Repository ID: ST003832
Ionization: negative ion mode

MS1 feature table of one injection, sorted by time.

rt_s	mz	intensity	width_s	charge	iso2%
481	218.031	4.3e5	42	-	-
481	83.014	3.4e5	87	-	-
481	390.049	2.6e5	19	-	-
481	379.033	2.4e5	18	-	-
481	127.999	2.3e5	45	-	-
481	372.026	2.0e5	11	-	-
481	162.041	2.0e5	53	-	-
481	250.987	1.8e5	12	-	-
481	238.979	1.5e5	3	-	-
481	170.994	1.5e5	15	-	-
481	327.017	1.4e5	10	-	-
481	217.016	1.3e5	14	-	-
481	317.017	1.2e5	10	-	-
481	397.044	1.1e5	18	-	-
481	228.999	1.1e5	6	-	-
481	351.022	9.8e4	6	-	-
481	372.039	9.5e4	12	-	-
481	378.037	9.4e4	10	-	-
481	399.042	9.1e4	15	-	-
481	331.050	8.6e4	13	-	-
481	384.982	8.1e4	12	-	-
481	281.015	8.0e4	4	-	-
481	211.035	7.8e4	17	-	-
481	149.034	7.3e4	7	-	-
481	357.057	6.9e4	13	-	-
481	202.036	6.0e4	9	-	-
481	366.040	5.9e4	6	-	-
481	343.013	5.8e4	9	-	-
481	425.095	5.8e4	13	-	-
481	442.091	5.3e4	35	-	-
481	143.035	5.1e4	7	-	-
481	389.018	5.1e4	12	-	-
481	543.011	4.8e4	10	-	-
481	441.016	4.8e4	4	-	-
481	241.218	4.7e4	4	-	-
481	389.986	4.6e4	4	-	-
481	439.103	4.6e4	4	-	-
481	395.084	4.6e4	4	-	-
481	228.052	4.5e4	9	-	-
481	436.078	4.5e4	3	-	-
